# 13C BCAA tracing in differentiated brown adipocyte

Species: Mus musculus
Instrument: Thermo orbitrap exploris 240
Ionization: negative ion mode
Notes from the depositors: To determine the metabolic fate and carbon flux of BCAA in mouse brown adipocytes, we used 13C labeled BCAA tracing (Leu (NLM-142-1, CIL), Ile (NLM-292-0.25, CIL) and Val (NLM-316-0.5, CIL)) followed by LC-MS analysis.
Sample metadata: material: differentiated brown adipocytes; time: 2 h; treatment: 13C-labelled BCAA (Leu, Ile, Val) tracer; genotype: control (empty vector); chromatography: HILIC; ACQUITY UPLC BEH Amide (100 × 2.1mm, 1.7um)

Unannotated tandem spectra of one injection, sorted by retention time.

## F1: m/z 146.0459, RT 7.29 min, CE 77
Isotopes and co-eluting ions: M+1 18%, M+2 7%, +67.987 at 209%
[
41.998 ... 57
61.988 ... 186
102.056 ... 999
118.030 ... 87
128.035 ... 462
146.046 ... 511
]

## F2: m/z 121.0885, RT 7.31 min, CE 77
[
78.967 ... 11
94.991 ... 11
121.089 ... 999
]

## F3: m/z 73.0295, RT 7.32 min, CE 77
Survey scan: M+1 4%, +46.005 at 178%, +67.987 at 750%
[
44.998 ... 53
73.030 ... 999
]

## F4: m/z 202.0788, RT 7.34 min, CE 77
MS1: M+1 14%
[
59.014 ... 999
61.988 ... 121
78.959 ... 168
86.111 ... 91
109.955 ... 98
173.835 ... 79
191.838 ... 75
]

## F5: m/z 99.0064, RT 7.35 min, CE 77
[
59.014 ... 999
99.009 ... 44
]

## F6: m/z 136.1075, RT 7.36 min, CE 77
[
45.026 ... 85
73.021 ... 194
73.996 ... 60
74.024 ... 239
75.000 ... 47
78.959 ... 815
108.046 ... 135
109.942 ... 181
118.014 ... 828
136.108 ... 999
]

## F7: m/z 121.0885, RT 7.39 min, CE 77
[
55.062 ... 12
77.020 ... 11
83.089 ... 15
93.034 ... 20
121.089 ... 999
]

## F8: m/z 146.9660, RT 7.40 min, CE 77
[
45.993 ... 47
61.988 ... 999
]

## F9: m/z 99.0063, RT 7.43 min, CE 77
[
59.014 ... 999
99.009 ... 51
]

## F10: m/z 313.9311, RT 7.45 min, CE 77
[
61.988 ... 999
197.958 ... 91
]

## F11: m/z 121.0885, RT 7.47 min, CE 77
[
41.999 ... 13
104.931 ... 11
121.089 ... 999
]

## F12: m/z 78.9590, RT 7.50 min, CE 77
[
62.964 ... 19
78.959 ... 999
]

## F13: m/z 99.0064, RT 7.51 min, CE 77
[
59.014 ... 999
99.009 ... 45
]

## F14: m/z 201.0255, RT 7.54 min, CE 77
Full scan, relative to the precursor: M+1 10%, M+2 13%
[
59.014 ... 999
78.959 ... 48
157.036 ... 80
201.026 ... 129
]

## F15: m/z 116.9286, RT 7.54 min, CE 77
[
59.014 ... 66
73.030 ... 45
99.926 ... 306
116.929 ... 999
]

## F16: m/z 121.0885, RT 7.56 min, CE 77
[
66.051 ... 12
66.078 ... 12
75.983 ... 11
93.034 ... 14
101.991 ... 12
104.023 ... 12
121.089 ... 999
]

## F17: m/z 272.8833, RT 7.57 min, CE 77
[
78.959 ... 55
99.926 ... 368
116.929 ... 999
272.883 ... 167
]

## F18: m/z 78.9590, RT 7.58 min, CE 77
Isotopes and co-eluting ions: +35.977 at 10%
[
62.964 ... 19
70.915 ... 6
78.959 ... 999
]

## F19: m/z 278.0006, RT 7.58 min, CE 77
[
61.988 ... 999
73.051 ... 41
78.959 ... 46
236.294 ... 50
]

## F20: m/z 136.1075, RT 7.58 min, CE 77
[
45.026 ... 24
66.010 ... 33
73.021 ... 76
74.024 ... 77
78.959 ... 606
94.981 ... 30
108.045 ... 160
109.942 ... 237
118.014 ... 289
136.108 ... 999
]

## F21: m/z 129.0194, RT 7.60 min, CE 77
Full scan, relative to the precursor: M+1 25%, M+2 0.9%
[
85.030 ... 999
129.019 ... 122
]

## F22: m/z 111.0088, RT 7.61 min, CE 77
[
67.019 ... 86
78.959 ... 999
111.009 ... 264
]

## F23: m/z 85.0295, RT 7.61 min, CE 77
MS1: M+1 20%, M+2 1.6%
[
84.991 ... 44
85.030 ... 999
]

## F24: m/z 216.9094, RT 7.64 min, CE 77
[
59.014 ... 44
79.957 ... 202
96.960 ... 999
]

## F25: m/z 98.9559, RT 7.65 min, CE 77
[
59.014 ... 23
79.957 ... 13
81.953 ... 221
98.956 ... 999
]

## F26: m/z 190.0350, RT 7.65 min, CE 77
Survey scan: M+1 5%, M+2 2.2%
[
101.052 ... 999
127.031 ... 135
145.042 ... 152
]

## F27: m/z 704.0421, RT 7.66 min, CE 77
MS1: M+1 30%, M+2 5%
[
78.959 ... 999
96.970 ... 81
111.020 ... 68
158.925 ... 228
176.936 ... 75
272.957 ... 133
282.039 ... 170
323.029 ... 45
362.005 ... 97
384.984 ... 268
402.995 ... 103
606.075 ... 424
]

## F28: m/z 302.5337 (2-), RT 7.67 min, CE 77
[
78.959 ... 999
96.960 ... 52
96.970 ... 157
111.020 ... 352
158.926 ... 192
176.936 ... 66
272.958 ... 56
282.039 ... 141
300.050 ... 82
341.978 ... 40
563.067 ... 55
]

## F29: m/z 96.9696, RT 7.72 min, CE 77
[
78.959 ... 999
79.957 ... 712
96.969 ... 451
]

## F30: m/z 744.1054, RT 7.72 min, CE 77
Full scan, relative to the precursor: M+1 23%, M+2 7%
[
78.959 ... 999
96.970 ... 53
134.047 ... 104
211.001 ... 98
294.939 ... 44
312.950 ... 159
346.055 ... 94
368.037 ... 40
429.993 ... 103
448.004 ... 292
490.014 ... 143
562.036 ... 133
]

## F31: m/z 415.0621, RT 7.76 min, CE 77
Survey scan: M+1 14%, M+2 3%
[
78.959 ... 999
96.970 ... 42
152.996 ... 450
171.006 ... 69
241.012 ... 279
333.059 ... 889
]

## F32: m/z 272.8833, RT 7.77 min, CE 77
[
78.959 ... 69
99.926 ... 345
116.929 ... 999
254.872 ... 41
272.883 ... 162
]

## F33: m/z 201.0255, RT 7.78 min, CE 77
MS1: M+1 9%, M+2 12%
[
59.014 ... 999
78.959 ... 92
157.036 ... 47
201.025 ... 102
]

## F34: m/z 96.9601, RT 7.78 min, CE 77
[
78.959 ... 283
79.957 ... 198
96.960 ... 999
]

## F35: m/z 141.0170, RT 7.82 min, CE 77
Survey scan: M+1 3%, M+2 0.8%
[
59.014 ... 999
]

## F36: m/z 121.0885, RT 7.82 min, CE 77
[
78.959 ... 521
121.089 ... 999
]

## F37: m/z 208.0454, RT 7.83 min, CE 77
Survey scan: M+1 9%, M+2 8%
[
73.057 ... 230
87.009 ... 393
101.052 ... 214
103.031 ... 176
127.031 ... 670
128.035 ... 999
208.046 ... 144
]

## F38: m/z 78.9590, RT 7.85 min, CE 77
[
62.964 ... 23
78.959 ... 999
]

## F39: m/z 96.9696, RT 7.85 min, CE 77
[
78.959 ... 999
79.957 ... 391
96.970 ... 405
]

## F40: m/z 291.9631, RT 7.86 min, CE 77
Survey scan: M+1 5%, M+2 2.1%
[
78.959 ... 586
136.965 ... 999
]

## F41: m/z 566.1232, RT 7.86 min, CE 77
[
78.959 ... 999
96.970 ... 197
158.925 ... 81
241.012 ... 57
323.029 ... 156
324.032 ... 251
]

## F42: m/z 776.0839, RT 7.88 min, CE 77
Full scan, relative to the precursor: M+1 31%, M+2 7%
[
96.970 ... 463
111.020 ... 183
113.023 ... 110
113.866 ... 110
158.925 ... 195
211.001 ... 117
241.012 ... 161
272.957 ... 153
323.029 ... 999
382.815 ... 163
384.985 ... 192
408.010 ... 141
445.054 ... 136
458.914 ... 203
533.959 ... 116
565.048 ... 430
612.971 ... 120
644.752 ... 105
]

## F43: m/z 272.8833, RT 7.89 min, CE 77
[
78.959 ... 233
96.970 ... 201
99.926 ... 371
116.929 ... 999
272.883 ... 177
]

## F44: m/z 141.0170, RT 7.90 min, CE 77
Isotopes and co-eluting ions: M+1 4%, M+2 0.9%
[
59.014 ... 999
]

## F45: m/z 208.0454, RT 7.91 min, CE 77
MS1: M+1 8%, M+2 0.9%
[
73.057 ... 240
87.009 ... 373
101.052 ... 185
103.031 ... 174
127.031 ... 730
128.035 ... 999
208.046 ... 146
]

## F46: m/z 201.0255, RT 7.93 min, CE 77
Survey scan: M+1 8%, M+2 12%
[
59.014 ... 999
78.959 ... 121
157.036 ... 71
201.026 ... 118
]

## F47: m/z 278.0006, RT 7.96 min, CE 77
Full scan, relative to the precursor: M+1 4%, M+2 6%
[
61.988 ... 999
78.959 ... 135
]

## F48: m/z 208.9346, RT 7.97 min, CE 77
[
66.990 ... 225
76.970 ... 290
78.959 ... 999
121.030 ... 785
128.034 ... 486
129.038 ... 408
163.815 ... 247
]

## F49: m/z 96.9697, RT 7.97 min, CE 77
[
78.959 ... 999
79.957 ... 148
96.970 ... 435
]

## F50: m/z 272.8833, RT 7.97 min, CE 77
[
78.959 ... 112
96.970 ... 69
99.926 ... 365
116.929 ... 999
272.883 ... 149
]

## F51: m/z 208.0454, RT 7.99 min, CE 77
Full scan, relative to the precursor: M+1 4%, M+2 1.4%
[
73.057 ... 256
87.009 ... 334
101.052 ... 177
103.031 ... 156
127.031 ... 678
128.034 ... 999
208.046 ... 132
]

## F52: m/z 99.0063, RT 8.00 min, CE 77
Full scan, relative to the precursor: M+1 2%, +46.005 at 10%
[
59.014 ... 999
99.009 ... 46
]

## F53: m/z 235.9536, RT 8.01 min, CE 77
[
59.014 ... 41
61.988 ... 999
154.062 ... 77
]

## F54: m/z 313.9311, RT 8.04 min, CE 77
[
61.988 ... 999
78.959 ... 123
]

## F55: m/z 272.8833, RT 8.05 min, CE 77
[
78.959 ... 60
99.926 ... 373
116.929 ... 999
272.883 ... 172
]

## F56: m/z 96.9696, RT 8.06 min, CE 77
[
78.959 ... 999
79.957 ... 120
96.970 ... 476
]

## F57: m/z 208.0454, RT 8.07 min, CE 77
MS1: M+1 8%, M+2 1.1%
[
73.057 ... 372
87.009 ... 728
101.052 ... 327
103.031 ... 357
127.031 ... 999
128.034 ... 879
145.042 ... 44
190.035 ... 68
208.045 ... 229
]

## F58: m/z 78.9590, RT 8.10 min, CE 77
[
62.964 ... 19
78.959 ... 999
]

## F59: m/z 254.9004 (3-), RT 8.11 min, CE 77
[
80.917 ... 197
99.926 ... 50
154.948 ... 77
178.884 ... 186
180.900 ... 57
196.895 ... 999
254.900 ... 57
]

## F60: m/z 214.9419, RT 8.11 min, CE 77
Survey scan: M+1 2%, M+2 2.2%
[
78.959 ... 999
214.942 ... 66
]

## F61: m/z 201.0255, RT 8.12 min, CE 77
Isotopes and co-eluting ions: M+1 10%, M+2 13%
[
59.014 ... 999
78.959 ... 135
157.036 ... 56
201.025 ... 94
]

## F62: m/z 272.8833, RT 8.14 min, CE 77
[
78.959 ... 69
99.926 ... 377
116.929 ... 999
272.883 ... 140
]

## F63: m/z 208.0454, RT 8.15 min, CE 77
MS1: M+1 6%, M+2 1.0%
[
73.057 ... 386
83.041 ... 43
87.009 ... 701
101.052 ... 300
103.031 ... 375
127.031 ... 999
128.035 ... 933
190.035 ... 57
208.045 ... 235
]

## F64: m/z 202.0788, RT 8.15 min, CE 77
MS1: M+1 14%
[
59.014 ... 999
78.959 ... 81
82.975 ... 65
96.127 ... 59
130.157 ... 62
137.942 ... 56
187.064 ... 63
]

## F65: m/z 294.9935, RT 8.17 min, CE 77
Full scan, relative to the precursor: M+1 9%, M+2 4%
[
78.959 ... 247
111.009 ... 999
138.988 ... 42
154.999 ... 96
199.006 ... 61
294.993 ... 217
]

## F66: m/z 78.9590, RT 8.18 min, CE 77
[
62.964 ... 20
78.959 ... 999
]

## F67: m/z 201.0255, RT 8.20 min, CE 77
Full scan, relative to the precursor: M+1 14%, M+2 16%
[
59.014 ... 999
78.959 ... 124
157.036 ... 53
201.025 ... 104
]

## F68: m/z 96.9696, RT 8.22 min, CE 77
[
78.959 ... 999
79.957 ... 49
96.970 ... 443
]

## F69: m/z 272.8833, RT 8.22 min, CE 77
[
78.959 ... 54
99.926 ... 361
116.929 ... 999
254.873 ... 41
272.883 ... 133
]

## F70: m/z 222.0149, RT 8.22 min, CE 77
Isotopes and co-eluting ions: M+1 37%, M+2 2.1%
[
78.959 ... 999
140.012 ... 361
]

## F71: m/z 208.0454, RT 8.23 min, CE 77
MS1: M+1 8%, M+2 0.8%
[
73.057 ... 333
78.959 ... 41
83.041 ... 49
87.009 ... 672
101.052 ... 266
103.031 ... 321
127.031 ... 999
128.035 ... 887
190.035 ... 54
208.045 ... 201
]

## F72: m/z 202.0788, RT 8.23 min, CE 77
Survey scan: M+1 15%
[
52.914 ... 72
59.014 ... 999
78.959 ... 81
84.994 ... 60
188.849 ... 65
199.243 ... 70
]

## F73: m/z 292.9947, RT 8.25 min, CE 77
[
78.919 ... 63
78.959 ... 353
111.009 ... 999
112.012 ... 51
136.988 ... 40
138.988 ... 52
154.999 ... 116
199.005 ... 83
]

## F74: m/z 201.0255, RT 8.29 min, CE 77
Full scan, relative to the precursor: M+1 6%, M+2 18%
[
59.014 ... 999
62.964 ... 44
78.959 ... 106
157.036 ... 68
201.025 ... 89
]
